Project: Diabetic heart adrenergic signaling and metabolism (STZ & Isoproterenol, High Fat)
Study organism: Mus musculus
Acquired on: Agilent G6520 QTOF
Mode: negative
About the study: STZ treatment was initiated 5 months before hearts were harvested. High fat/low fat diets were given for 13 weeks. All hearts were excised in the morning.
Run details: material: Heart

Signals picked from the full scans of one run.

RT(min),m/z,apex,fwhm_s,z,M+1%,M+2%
11.50,275.103,6.9e2,7,-,-,-
11.50,152.883,6.2e2,24,-,-,-
11.51,136.937,1.0e3,4,-,-,-
11.51,391.287,9.1e2,46,-,-,-
11.51,828.990,7.2e2,36,-,-,-
11.54,198.955,8.2e2,19,-,-,-
11.54,267.000,7.4e2,6,-,-,-
11.56,246.901,1.2e3,17,-,-,-
11.56,249.037,9.8e2,11,-,-,-
11.56,198.959,8.5e2,31,-,-,-
11.56,233.044,7.2e2,25,-,-,-
11.59,101.025,8.9e2,16,-,-,-
11.59,470.253,7.1e2,19,-,-,-
11.59,211.080,6.6e2,40,-,-,-
11.61,198.895,9.4e2,6,-,-,-
11.61,192.071,7.8e2,19,-,-,-
11.63,501.263,6.8e2,18,-,-,-
11.63,256.851,6.7e2,10,-,-,-
11.64,285.101,6.7e2,36,-,-,-
11.66,433.295,8.1e2,30,-,-,-
11.66,200.888,7.4e2,7,-,-,-
11.68,248.972,9.0e2,8,-,-,-
11.69,421.225,8.4e2,15,-,-,-
11.69,267.001,6.5e2,7,-,-,-
11.71,442.137,1.3e3,146,-,-,-
11.71,234.927,7.6e2,10,-,-,-
11.71,519.110,7.6e2,31,-,-,-
11.73,711.942,7.6e2,85,-,-,-
11.73,1010.003,7.0e2,149,-,-,-
11.73,238.886,6.7e2,31,-,-,-
11.73,263.005,6.1e2,17,-,-,-
11.74,199.805,1.0e3,19,-,-,-
11.74,288.906,8.0e2,7,-,-,-
11.76,347.092,6.5e2,6,-,-,-
11.78,405.155,1.2e3,9,-,-,-
11.78,515.282,6.6e2,12,-,-,-
11.79,249.040,1.3e3,27,-,-,-
11.79,391.282,6.0e2,7,-,-,-
11.81,487.281,1.3e3,37,-,-,-
11.81,198.893,1.2e3,21,-,-,-
11.81,249.038,1.2e3,12,-,-,-
11.81,637.208,8.7e2,57,-,-,-
11.81,489.281,7.7e2,22,-,-,-
11.83,329.095,6.2e2,24,-,-,-
11.88,1017.966,7.8e2,67,-,-,-
11.89,470.258,1.0e3,18,-,-,-
11.89,164.978,8.1e2,10,-,-,-
11.89,102.977,7.7e2,40,-,-,-
11.89,326.033,6.0e2,30,-,-,-
11.91,327.027,9.9e2,27,-,-,-
11.91,177.039,7.0e2,74,-,-,-
11.91,195.904,6.2e2,16,-,-,-
11.94,195.811,1.6e3,174,-,-,-
11.94,248.974,8.6e2,22,-,-,-
11.94,180.928,8.4e2,47,-,-,-
11.96,263.005,6.0e2,16,-,-,-
11.98,603.960,6.9e2,47,-,-,-
11.99,196.906,6.8e2,10,-,-,-
11.99,473.277,6.2e2,19,-,-,-
12.01,503.275,6.9e2,43,-,-,-
12.01,316.062,6.0e2,29,-,-,-
12.01,367.244,6.0e2,47,-,-,-
12.03,198.958,8.8e2,21,-,-,-
12.03,473.286,6.2e2,7,-,-,-
12.04,470.256,1.1e3,7,-,-,-
12.04,637.207,8.5e2,10,-,-,-
12.04,223.046,8.5e2,15,-,-,-
12.04,146.029,6.6e2,20,-,-,-
12.04,204.913,6.2e2,32,-,-,-
12.06,461.275,9.5e2,45,-,-,-
12.06,176.897,9.2e2,13,-,-,-
12.08,234.923,8.3e2,24,-,-,-
12.08,198.896,7.0e2,18,-,-,-
12.08,449.289,6.2e2,15,-,-,-
12.09,246.898,9.0e2,10,-,-,-
12.11,442.134,1.2e3,18,-,-,-
12.11,489.282,9.7e2,11,-,-,-
12.11,285.101,7.0e2,20,-,-,-
12.13,529.288,7.5e2,19,-,-,-
12.14,503.272,6.9e2,9,-,-,-
12.14,513.294,6.3e2,15,-,-,-
12.16,248.045,6.7e2,55,-,-,-
12.16,164.980,6.1e2,61,-,-,-
12.16,261.127,5.9e2,8,-,-,-
12.17,272.881,8.3e2,16,-,-,-
12.17,248.972,8.2e2,7,-,-,-
12.17,165.040,7.9e2,11,-,-,-
12.19,249.038,1.6e3,43,-,-,-
12.19,487.282,1.5e3,41,-,-,-
12.19,331.101,6.4e2,16,-,-,-
12.21,519.112,8.1e2,37,-,-,-
12.21,233.046,7.7e2,15,-,-,-
12.22,174.062,8.3e2,12,-,-,-
12.22,134.972,7.0e2,13,-,-,-
12.24,283.264,1.3e3,126,-,-,-
12.24,489.275,1.1e3,24,-,-,-
12.24,174.059,9.5e2,109,-,-,-
12.24,388.134,7.7e2,85,-,-,-
12.26,470.257,1.1e3,86,1,42,-
12.26,116.929,1.0e3,34,-,-,-
